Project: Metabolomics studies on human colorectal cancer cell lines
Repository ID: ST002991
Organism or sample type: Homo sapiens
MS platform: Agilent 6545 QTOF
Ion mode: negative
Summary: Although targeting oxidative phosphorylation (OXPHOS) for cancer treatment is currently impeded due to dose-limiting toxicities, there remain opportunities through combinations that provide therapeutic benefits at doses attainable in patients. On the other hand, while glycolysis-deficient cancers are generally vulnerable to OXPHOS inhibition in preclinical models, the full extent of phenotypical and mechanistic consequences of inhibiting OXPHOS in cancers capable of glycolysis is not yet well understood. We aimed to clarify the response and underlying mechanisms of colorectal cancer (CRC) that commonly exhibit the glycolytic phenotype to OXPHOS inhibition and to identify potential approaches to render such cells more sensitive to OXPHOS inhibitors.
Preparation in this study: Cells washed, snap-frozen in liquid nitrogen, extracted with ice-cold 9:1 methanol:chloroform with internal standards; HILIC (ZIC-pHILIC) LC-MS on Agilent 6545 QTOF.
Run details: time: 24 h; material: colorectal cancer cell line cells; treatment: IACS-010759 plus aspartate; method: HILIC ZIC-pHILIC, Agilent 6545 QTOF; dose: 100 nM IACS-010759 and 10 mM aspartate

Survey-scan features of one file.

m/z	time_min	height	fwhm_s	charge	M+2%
292.113	17.07	4.1e3	16	-	-
292.133	17.07	3.1e3	15	-	-
103.060	17.08	6.5e3	20	1	-
337.083	17.08	2.8e3	15	-	-
527.096	17.08	2.4e3	11	-	-
358.060	17.08	2.4e3	20	-	-
336.077	17.10	5.3e3	14	-	-
291.130	17.10	5.2e3	18	-	-
143.045	17.10	2.8e3	11	-	-
336.099	17.11	3.1e3	17	-	-
504.128	17.11	2.8e3	15	1	-
286.059	17.11	1.9e3	18	-	-
153.982	17.12	2.5e3	22	-	-
326.035	17.12	2.3e3	20	-	-
82.030	17.12	1.9e3	22	-	-
100.041	17.13	2.3e3	21	-	-
101.072	17.14	7.3e3	20	-	-
335.093	17.14	2.9e3	18	-	-
101.084	17.15	3.9e3	20	-	-
315.023	17.15	3.1e3	10	-	-
315.043	17.15	1.9e3	7	-	-
313.133	17.16	6.9e3	12	-	-
108.026	17.16	5.6e3	25	-	-
80.966	17.16	2.6e3	27	-	-
270.096	17.17	4.0e3	16	-	-
207.036	17.17	2.7e3	26	-	-
483.073	17.17	2.4e3	10	-	-
143.048	17.17	2.4e3	7	-	-
357.075	17.17	2.2e3	16	-	-
460.108	17.17	2.1e3	13	-	-
139.014	17.17	1.9e3	34	-	-
292.077	17.19	6.1e3	18	-	-
319.048	17.19	5.4e3	31	-	-
293.042	17.19	5.2e3	11	-	-
293.060	17.19	3.5e3	14	-	-
603.983	17.19	2.1e3	9	-	-
109.041	17.20	6.0e3	18	-	-
286.061	17.20	1.9e3	5	-	-
167.060	17.21	5.8e3	19	-	-
109.054	17.21	3.1e3	22	-	-
291.151	17.21	3.0e3	20	-	-
86.024	17.22	2.7e3	25	-	-
482.089	17.22	2.2e3	13	-	-
301.064	17.22	1.9e3	12	-	-
439.052	17.23	2.1e3	13	-	-
122.972	17.24	4.6e3	5	-	-
270.076	17.25	8.0e3	16	-	-
278.098	17.25	2.1e3	12	-	-
300.080	17.26	3.8e3	16	-	-
331.001	17.26	2.2e3	23	-	-
273.006	17.26	2.1e3	20	-	-
616.054	17.26	1.9e3	11	-	-
304.089	17.28	7.8e3	20	-	-
314.039	17.28	2.4e3	16	-	-
143.045	17.28	1.9e3	8	-	-
171.007	17.29	6.4e3	23	-	-
560.899	17.29	5.4e3	34	-	-
427.023	17.29	3.5e3	18	-	-
312.113	17.29	2.0e3	18	-	-
426.043	17.30	8.9e3	8	-	-
205.071	17.30	6.7e3	18	1	-
312.092	17.31	4.0e3	15	-	-
300.100	17.31	2.2e3	15	-	-
469.060	17.31	1.9e3	11	-	-
594.994	17.32	2.8e3	26	-	-
573.016	17.32	2.0e3	20	-	-
81.954	17.34	4.4e3	24	-	-
205.088	17.34	3.2e3	19	-	-
562.899	17.34	2.7e3	7	-	-
1006.997	17.34	2.1e3	142	-	-
544.992	17.34	1.9e3	14	-	-
448.003	17.35	3.5e3	19	-	-
81.964	17.35	2.9e3	26	-	-
448.027	17.35	2.0e3	11	-	-
352.097	17.37	3.0e3	21	-	-
114.020	17.38	9.0e3	22	-	-
301.008	17.38	2.8e3	19	-	-
417.999	17.38	2.2e3	15	-	-
1053.025	17.38	1.9e3	16	-	-
271.023	17.39	6.2e3	24	-	-
417.094	17.39	5.8e3	6	-	-
581.956	17.39	1.9e3	85	-	-
210.028	17.40	2.6e3	15	-	-
267.071	17.40	2.0e3	21	-	-
279.045	17.41	6.3e3	19	-	-
331.005	17.41	3.1e3	24	-	-
181.008	17.41	1.9e3	14	-	-
114.033	17.43	5.2e3	21	-	-
287.049	17.44	8.2e3	14	1	-
287.068	17.44	4.0e3	15	-	-
323.027	17.44	2.7e3	21	-	-
247.446	17.44	1.9e3	6	-	-
111.001	17.46	2.5e3	174	-	-
298.972	17.47	2.0e3	19	-	-
380.975	17.48	2.7e3	72	-	-
313.044	17.48	2.0e3	21	-	-
78.959	17.49	4.8e3	6	-	-
383.971	17.49	2.2e3	17	-	-
154.012	17.50	9.0e3	18	-	-
297.991	17.50	5.4e3	20	-	-
154.029	17.50	5.0e3	20	-	-
417.093	17.50	4.9e3	20	-	-
376.962	17.50	2.3e3	15	-	-
603.986	17.50	2.2e3	6	-	-
217.007	17.50	2.1e3	14	-	-
229.971	17.50	1.9e3	18	-	-
116.085	17.51	2.3e3	18	-	-
269.963	17.51	2.1e3	22	-	-
131.046	17.52	5.0e3	24	-	-
613.138	17.52	4.4e3	20	-	-
339.925	17.52	1.9e3	14	-	-
116.072	17.53	4.8e3	20	-	-
174.971	17.53	4.3e3	5	-	-
131.060	17.53	2.7e3	18	-	-
194.005	17.53	2.6e3	13	-	-
406.971	17.53	1.9e3	18	-	-
628.053	17.55	4.1e3	20	1	-
299.969	17.55	3.2e3	19	-	-
335.934	17.55	2.6e3	20	-	-
344.999	17.55	1.9e3	36	-	-
164.000	17.56	2.8e3	37	-	-
608.077	17.56	2.6e3	16	-	-
364.091	17.56	2.4e3	14	-	-
377.945	17.56	1.9e3	18	-	-
274.103	17.57	3.0e3	22	-	-
209.003	17.59	2.9e3	16	-	-
259.975	17.59	2.8e3	15	-	-
231.005	17.59	2.7e3	87	-	-
170.998	17.59	2.0e3	13	-	-
650.036	17.60	2.1e3	15	-	-
148.033	17.61	2.0e3	22	-	-
208.985	17.63	5.3e3	17	-	-
603.985	17.63	2.1e3	9	-	-
628.082	17.63	2.1e3	5	-	-
281.003	17.63	2.0e3	23	-	-
154.036	17.64	2.9e3	27	-	-
139.015	17.64	2.0e3	78	-	-
174.957	17.65	7.8e3	70	-	-
156.960	17.65	2.2e3	5	-	-
257.932	17.65	1.9e3	8	-	-
233.942	17.66	2.4e3	12	-	-
441.898	17.67	2.0e3	18	-	-
112.040	17.69	3.0e3	29	-	-
138.019	17.69	1.9e3	25	-	-
112.054	17.72	1.9e3	26	-	-
352.097	17.73	3.1e3	24	-	-
103.040	17.75	2.0e3	23	-	-
129.019	17.76	7.4e3	22	-	-
129.034	17.76	3.5e3	20	-	-
214.066	17.77	6.5e3	20	-	-
168.990	17.77	2.8e3	21	-	-
331.000	17.77	2.4e3	74	-	-
73.030	17.77	2.1e3	16	-	-
78.959	17.79	5.7e3	12	-	-
257.931	17.81	2.0e3	7	-	-
292.911	17.82	2.8e3	16	-	-
99.009	17.82	2.0e3	18	-	-
60.994	17.83	6.3e3	59	-	-
560.897	17.83	4.7e3	12	-	-
86.012	17.85	4.3e3	87	-	-
144.976	17.86	3.0e3	42	-	-
292.891	17.87	5.1e3	41	-	-
444.993	17.87	2.1e3	4	-	-
400.890	17.88	3.5e3	15	-	-
259.920	17.91	2.0e3	19	-	-
334.894	17.92	7.7e3	93	-	-
199.954	17.93	2.1e3	12	-	-
234.923	17.94	3.8e3	43	-	-
417.093	17.94	2.7e3	9	-	-
292.910	17.94	2.7e3	7	-	-
233.020	17.94	1.9e3	47	-	-
189.031	17.96	2.6e3	37	-	-
126.031	17.97	2.0e3	20	-	-
82.976	17.99	2.3e3	33	-	-
74.036	18.01	4.1e3	20	-	-
74.025	18.02	6.9e3	20	-	-
250.976	18.02	2.0e3	60	-	-
228.931	18.03	9.0e3	99	-	-
562.900	18.03	2.4e3	8	-	-
189.012	18.04	4.0e3	20	-	-
188.017	18.04	2.9e3	19	-	-
278.000	18.04	2.4e3	21	-	-
546.821	18.04	2.2e3	29	-	-
400.866	18.05	7.5e3	45	-	-
334.916	18.05	3.9e3	85	-	-
100.986	18.05	3.3e3	37	-	-
228.949	18.06	4.7e3	100	-	-
231.078	18.06	2.1e3	16	-	-
612.793	18.06	2.0e3	40	-	-
234.941	18.06	1.9e3	10	-	-
231.059	18.08	4.8e3	12	-	-
188.035	18.08	3.3e3	43	-	-
162.960	18.08	3.0e3	76	-	-
233.942	18.08	2.8e3	39	-	-
292.911	18.08	2.1e3	9	-	-
257.930	18.08	2.0e3	11	-	-
560.899	18.09	4.9e3	14	-	-
506.829	18.09	2.8e3	47	-	-
352.097	18.09	2.6e3	5	-	-
105.039	18.10	4.1e3	16	-	-
